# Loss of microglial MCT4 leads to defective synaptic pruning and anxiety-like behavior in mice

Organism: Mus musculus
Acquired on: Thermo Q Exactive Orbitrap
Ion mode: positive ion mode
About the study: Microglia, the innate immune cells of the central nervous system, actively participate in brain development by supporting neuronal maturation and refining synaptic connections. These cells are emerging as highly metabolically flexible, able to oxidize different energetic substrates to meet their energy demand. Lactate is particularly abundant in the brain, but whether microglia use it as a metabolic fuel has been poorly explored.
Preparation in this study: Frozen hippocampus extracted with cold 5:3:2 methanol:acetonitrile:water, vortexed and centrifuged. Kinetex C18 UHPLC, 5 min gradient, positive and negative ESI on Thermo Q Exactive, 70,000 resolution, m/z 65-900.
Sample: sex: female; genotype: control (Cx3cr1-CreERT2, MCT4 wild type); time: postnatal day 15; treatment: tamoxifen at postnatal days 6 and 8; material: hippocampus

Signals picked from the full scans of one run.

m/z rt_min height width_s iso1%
92.732 2.47 2.8e3 5 -
394.875 2.47 2.7e3 13 -
290.848 2.47 2.7e3 6 -
383.332 2.47 2.6e3 5 -
844.525 2.47 2.4e3 4 -
252.175 2.47 2.1e3 30 -
105.044 2.47 1.6e3 3 -
111.520 2.49 2.1e4 3 -
254.248 2.50 1.8e5 2 15
367.336 2.50 9.2e4 4 33
90.176 2.50 3.8e3 3 -
87.174 2.50 2.0e3 3 -
502.293 2.51 2.7e4 4 22
849.560 2.51 3.6e3 4 -
174.128 2.51 2.0e3 6 -
148.112 2.51 1.7e3 10 -
530.288 2.53 2.5e4 3 30
110.522 2.53 8.0e3 3 -
432.257 2.53 2.8e3 4 -
526.293 2.54 4.6e4 5 31
86.951 2.54 2.0e4 16 -
74.097 2.54 9.3e3 8 -
87.062 2.54 8.7e3 4 -
89.841 2.54 5.8e3 4 -
84.284 2.54 5.1e3 3 -
90.177 2.54 4.8e3 8 -
85.393 2.54 4.4e3 5 -
84.395 2.54 2.3e3 4 -
408.759 2.54 1.7e3 4 -
280.264 2.55 9.5e4 2 -
114.066 2.55 5.2e4 2 5
104.107 2.55 2.8e4 3 -
79.990 2.55 2.3e4 3 -
74.071 2.55 2.1e4 4 -
122.925 2.55 2.0e4 2 -
84.057 2.55 1.7e4 10 -
86.096 2.55 1.6e4 3 -
90.977 2.55 1.3e4 5 -
106.046 2.55 9.0e3 3 -
89.507 2.55 6.6e3 6 -
189.053 2.55 3.7e3 3 -
84.044 2.55 3.6e3 3 -
88.112 2.55 3.2e3 5 -
132.003 2.55 3.0e3 2 -
419.751 2.55 3.0e3 2 -
113.017 2.55 1.6e3 7 -
448.342 2.57 9.3e3 8 -
242.248 2.57 8.2e3 2 -
89.841 2.57 6.0e3 5 -
424.364 2.57 5.2e3 2 -
89.617 2.57 3.3e3 6 -
78.503 2.57 2.8e3 7 -
89.729 2.57 2.0e3 12 -
342.337 2.57 1.9e3 5 -
397.347 2.57 8.2e3 3 37
431.756 2.57 4.4e3 3 -
89.953 2.57 3.0e3 6 -
429.770 2.57 1.7e3 5 -
336.311 2.58 5.0e3 2 -
379.336 2.58 3.2e3 3 -
415.357 2.58 2.6e3 3 -
305.248 2.59 1.6e4 2 -
742.538 2.60 2.5e3 17 -
406.748 2.60 1.6e3 7 -
228.232 2.61 4.7e3 4 -
84.284 2.61 4.5e3 4 -
81.505 2.61 4.4e3 4 -
449.346 2.61 2.7e3 15 -
801.546 2.61 2.3e3 5 -
409.256 2.61 1.6e3 8 -
105.042 2.62 2.2e5 2 -
114.066 2.62 5.2e4 2 -
104.107 2.62 3.9e4 2 -
111.519 2.62 3.9e4 4 -
79.990 2.62 2.8e4 2 -
74.071 2.62 2.8e4 2 -
86.096 2.62 2.7e4 2 -
103.955 2.62 2.2e4 6 -
122.925 2.62 2.1e4 2 -
90.977 2.62 1.9e4 2 -
106.951 2.62 8.5e3 6 -
242.926 2.62 7.2e3 8 -
152.022 2.62 6.3e3 9 -
173.079 2.62 5.4e3 4 -
156.042 2.62 3.8e3 4 -
132.003 2.62 3.5e3 5 -
89.617 2.62 3.5e3 3 -
174.938 2.62 3.2e3 7 -
148.112 2.62 1.8e3 4 -
256.264 2.63 1.8e4 2 -
76.039 2.63 1.8e4 5 -
158.964 2.63 2.7e3 5 -
152.057 2.63 1.8e3 9 -
300.290 2.63 6.0e3 3 -
774.600 2.63 1.8e3 10 -
268.264 2.64 5.2e4 2 16
502.293 2.64 4.4e4 4 23
84.508 2.64 4.2e4 7 -
785.588 2.64 3.5e4 29 -
836.614 2.64 2.2e4 29 -
730.539 2.64 1.6e4 30 -
89.841 2.64 7.7e3 4 -
84.284 2.64 5.6e3 5 -
87.399 2.64 5.0e3 9 -
81.617 2.64 4.4e3 6 -
84.731 2.64 4.3e3 5 -
89.953 2.64 3.5e3 8 -
85.505 2.64 3.3e3 7 -
92.732 2.64 3.3e3 9 -
78.503 2.64 3.2e3 5 -
728.557 2.64 2.4e3 19 -
81.729 2.64 2.3e3 8 -
89.729 2.64 2.3e3 4 -
719.543 2.64 2.2e3 6 -
774.538 2.64 1.7e3 3 -
74.071 2.65 3.2e4 2 -
84.057 2.65 1.9e4 2 -
73.029 2.65 1.4e4 14 -
102.091 2.65 1.3e4 3 -
91.006 2.65 3.6e3 9 -
189.053 2.65 3.0e3 4 -
87.174 2.65 2.6e3 7 -
419.751 2.65 2.3e3 9 -
104.071 2.65 2.2e3 6 -
608.392 2.65 2.0e3 4 -
81.045 2.67 4.9e4 2 -
117.066 2.67 7.8e3 2 -
109.522 2.67 6.3e3 7 -
860.615 2.67 3.2e3 6 -
556.304 2.67 2.8e3 3 -
702.542 2.67 2.5e3 20 -
420.249 2.67 2.1e3 7 -
772.078 2.67 1.6e3 7 -
718.575 2.68 4.5e3 22 -
132.056 2.69 1.8e3 11 -
848.558 2.69 6.3e3 4 -
829.555 2.69 2.7e3 11 -
350.327 2.69 2.0e3 5 -
164.144 2.69 1.9e3 27 -
837.549 2.69 1.7e3 12 -
845.529 2.70 1.7e3 3 -
90.977 2.71 1.2e4 3 -
179.093 2.71 1.1e4 6 -
258.900 2.71 8.1e3 4 -
89.841 2.71 7.6e3 4 -
760.514 2.71 5.8e3 28 -
87.399 2.71 5.2e3 5 -
745.558 2.71 5.2e3 27 -
466.330 2.71 4.5e3 12 -
233.079 2.71 2.8e3 10 -
719.543 2.71 2.0e3 8 -
781.593 2.71 1.8e3 3 -
429.270 2.71 1.8e3 7 -
372.348 2.71 1.7e3 6 -
808.585 2.72 1.6e5 29 -
733.558 2.72 1.3e5 29 -
834.601 2.72 7.0e4 29 -
788.616 2.72 4.5e4 30 -
707.542 2.72 2.8e4 30 -
754.538 2.72 2.1e4 19 -
837.620 2.72 1.1e4 18 -
796.585 2.72 9.7e3 20 -
813.613 2.72 9.4e3 29 -
498.346 2.72 7.4e3 12 -
732.608 2.72 7.4e3 32 -
81.505 2.72 6.3e3 7 -
86.949 2.72 5.9e3 25 -
771.567 2.72 4.4e3 10 -
84.731 2.72 4.2e3 3 -
125.000 2.72 3.7e3 10 -
92.732 2.72 3.3e3 3 -
85.505 2.72 3.2e3 5 -
89.729 2.72 2.8e3 3 -
87.174 2.72 2.7e3 10 -
84.395 2.72 2.5e3 7 -
862.630 2.72 2.0e3 9 -
89.507 2.73 4.1e3 4 -
411.741 2.73 3.3e3 13 -
87.510 2.73 2.5e3 12 -
183.020 2.73 1.6e3 8 -
69.045 2.74 8.0e4 2 -
431.757 2.74 2.0e3 2 -
84.911 2.74 1.8e3 11 -
110.020 2.75 6.9e4 4 -
111.519 2.75 4.3e4 9 -
338.342 2.75 7.1e3 3 -
356.353 2.75 4.2e3 3 -
91.006 2.75 4.1e3 6 -
224.989 2.75 2.4e3 15 -
478.330 2.75 2.3e3 15 -
226.952 2.75 2.3e3 11 -
190.144 2.75 2.2e3 21 -
408.759 2.75 1.7e3 3 -
706.539 2.76 7.0e4 30 -
735.573 2.76 4.7e4 29 31
835.605 2.76 3.4e4 29 -
103.955 2.76 2.0e4 3 -
84.057 2.76 1.8e4 8 -
74.097 2.76 1.2e4 7 -
770.511 2.76 1.2e4 2 -
755.542 2.76 9.5e3 22 -
518.322 2.76 8.6e3 5 -
838.631 2.76 8.1e3 22 -
89.507 2.76 7.5e3 4 -
821.529 2.76 6.6e3 6 -
342.337 2.76 6.5e3 2 -
534.296 2.76 4.0e3 14 -
84.731 2.76 3.9e3 2 -
302.306 2.76 3.6e3 15 -
78.503 2.76 3.5e3 7 -
791.539 2.76 3.3e3 5 -
172.103 2.76 3.1e3 28 -
89.729 2.76 2.9e3 2 -
419.250 2.76 2.9e3 7 -
792.590 2.76 2.7e3 34 -
326.887 2.76 2.3e3 7 -
797.086 2.76 2.0e3 7 -
90.288 2.76 1.8e3 12 -
209.013 2.76 1.8e3 6 -
820.584 2.76 1.7e3 6 -
594.377 2.77 3.8e3 10 -
120.056 2.77 3.2e3 4 -
430.748 2.77 3.0e3 5 -
428.270 2.77 2.9e3 10 -
148.087 2.77 2.7e3 4 -
90.507 2.77 2.1e3 9 -
745.591 2.77 1.8e3 15 -
782.570 2.78 4.7e5 30 50
810.601 2.78 2.4e5 29 55
496.340 2.78 1.6e5 15 27
786.602 2.78 1.1e5 30 -
809.589 2.78 8.3e4 29 -
769.558 2.78 6.6e4 29 31
110.020 2.78 6.5e4 5 -
86.951 2.78 2.5e4 25 -
87.062 2.78 1.2e4 25 -
90.065 2.78 1.2e4 15 -
744.554 2.78 1.1e4 29 -
746.569 2.78 9.4e3 29 -
731.542 2.78 9.1e3 7 -
89.841 2.78 7.1e3 15 -
84.284 2.78 6.0e3 6 -
790.623 2.78 6.0e3 28 -
90.177 2.78 5.7e3 3 -
760.643 2.78 5.4e3 20 -
764.600 2.78 4.4e3 19 -
89.953 2.78 4.3e3 7 -
132.033 2.78 4.1e3 7 -
85.505 2.78 3.5e3 5 -
772.584 2.78 3.1e3 8 -
836.546 2.78 2.8e3 24 -
409.256 2.78 2.7e3 4 -
866.528 2.78 2.7e3 8 -
228.008 2.78 2.6e3 10 -
87.510 2.78 2.4e3 5 -
766.574 2.78 2.1e3 12 -
148.112 2.78 1.9e3 5 -
608.392 2.78 1.6e3 7 -
773.528 2.78 1.6e3 5 -
216.982 2.78 1.6e3 11 -
729.591 2.79 2.2e4 19 49
111.020 2.79 2.0e4 22 -
747.609 2.79 6.0e3 13 23
98.984 2.79 5.3e3 26 -
133.530 2.79 3.0e3 8 -
189.053 2.79 2.3e3 7 -
106.039 2.79 2.2e3 3 -
442.796 2.79 2.0e3 3 -
174.938 2.79 1.9e3 8 -
256.264 2.80 9.4e4 2 16
297.290 2.80 9.5e3 2 -
116.071 2.80 1.7e3 7 -
732.554 2.81 2.7e5 29 -
734.569 2.81 1.1e5 29 -
787.605 2.81 5.4e4 29 -
84.508 2.81 4.5e4 12 -
84.619 2.81 2.1e4 18 -
81.393 2.81 1.4e4 29 -
731.606 2.81 1.3e4 29 -
89.617 2.81 7.0e3 22 -
144.976 2.81 6.3e3 9 -
81.505 2.81 5.9e3 7 -
87.399 2.81 5.7e3 12 -
144.988 2.81 5.4e3 8 -
81.617 2.81 4.9e3 11 -
89.729 2.81 3.8e3 15 -
737.580 2.81 3.8e3 4 -
839.634 2.81 3.8e3 10 -
744.589 2.81 3.2e3 10 -
118.123 2.81 3.0e3 8 -
85.505 2.81 3.0e3 7 -
92.732 2.81 2.9e3 7 -
81.729 2.81 2.3e3 10 -
861.619 2.81 2.2e3 9 -
87.622 2.81 2.0e3 29 -
90.055 2.81 1.9e3 14 -
859.604 2.81 1.7e3 4 -
92.843 2.81 1.7e3 16 -
146.981 2.81 3.4e5 7 -
806.570 2.81 1.4e5 22 54
768.555 2.81 1.4e5 29 -
153.139 2.81 8.1e4 17 -
69.045 2.81 6.4e4 5 -
812.609 2.81 4.1e4 29 -
833.589 2.81 2.4e4 22 -
73.029 2.81 1.7e4 9 -
84.057 2.81 1.6e4 2 -
746.606 2.81 1.3e4 15 -
184.074 2.81 1.1e4 21 -
424.342 2.81 9.2e3 8 37
757.558 2.81 8.2e3 25 -
110.522 2.81 7.8e3 8 -
85.393 2.81 7.2e3 17 -
123.055 2.81 5.3e3 9 -
703.575 2.81 5.0e3 9 40
814.630 2.81 3.6e3 16 -
622.408 2.81 3.1e3 8 -
326.379 2.81 3.0e3 7 -
719.578 2.81 2.9e3 13 -
429.270 2.81 2.6e3 6 -
720.554 2.81 2.3e3 12 -
774.601 2.81 2.3e3 15 -
134.045 2.81 2.2e3 5 -
527.297 2.81 2.2e3 10 -
679.511 2.81 2.2e3 17 -
781.593 2.81 2.0e3 3 -
420.248 2.81 1.7e3 6 -
111.519 2.82 4.2e4 8 -
265.253 2.82 3.7e4 2 -
112.021 2.82 5.7e3 8 -
142.123 2.82 2.7e3 3 -
601.487 2.82 1.7e3 5 -
78.503 2.83 2.7e3 6 -
818.568 2.83 2.3e3 12 -
148.061 2.83 2.2e3 6 -
132.056 2.83 1.9e3 8 -
478.293 2.83 1.9e3 7 -
74.097 2.84 1.2e4 3 -
267.268 2.84 7.8e3 5 -
104.107 2.85 6.6e4 3 -
88.112 2.85 6.7e3 3 -
772.077 2.85 2.3e3 4 -
114.066 2.86 4.8e4 9 5
79.990 2.86 2.8e4 6 -
90.977 2.86 1.3e4 2 -
558.319 2.86 9.4e3 4 34
111.039 2.86 6.7e3 3 -
132.003 2.86 3.5e3 4 -
74.071 2.87 2.8e4 6 -
74.097 2.87 1.5e4 4 -
84.395 2.87 2.4e3 20 -
111.520 2.87 2.9e4 4 -
86.096 2.87 2.1e4 5 -
90.065 2.87 9.4e3 7 -
85.393 2.87 6.3e3 5 -
208.016 2.87 5.6e3 36 -
90.177 2.87 4.5e3 3 -
783.070 2.87 3.3e3 8 45
89.953 2.87 3.1e3 6 -
88.060 2.87 3.0e3 8 -
87.510 2.87 2.5e3 7 -
92.732 2.87 2.4e3 5 -
92.508 2.87 2.0e3 15 -
528.309 2.88 2.6e3 13 -
209.013 2.88 1.7e3 9 -
84.057 2.89 1.3e4 5 -
80.049 2.89 1.7e3 8 -
411.362 2.90 1.7e4 4 27
393.352 2.90 4.5e3 3 -
820.583 2.90 2.4e3 5 -
284.295 2.90 2.2e3 5 -
130.050 2.90 1.9e3 6 -
83.058 2.91 1.2e4 11 -
530.324 2.91 5.3e3 7 -
822.532 2.91 3.7e3 10 -
381.316 2.92 5.9e3 3 -
89.507 2.92 5.3e3 5 -
540.447 2.92 4.1e3 2 -
421.285 2.92 3.7e3 3 -
78.503 2.92 2.6e3 7 -
153.139 2.93 8.4e4 4 -
383.331 2.93 2.2e4 5 30
90.177 2.93 4.7e3 4 -
801.545 2.93 2.7e3 5 -
382.319 2.93 2.6e3 2 -
148.112 2.93 2.4e3 4 -
81.729 2.93 2.1e3 6 -
755.574 2.93 2.0e3 6 -
393.741 2.93 1.8e3 3 -
807.070 2.93 1.7e3 6 -
69.045 2.93 4.6e4 3 -
432.764 2.93 2.8e3 7 -
114.066 2.95 7.8e4 2 -
110.020 2.95 5.6e4 12 -
111.519 2.95 4.4e4 12 -
79.990 2.95 3.7e4 5 -
270.279 2.95 3.6e4 2 18
103.955 2.95 3.1e4 5 -
131.534 2.95 2.5e4 14 -
111.020 2.95 1.8e4 17 -
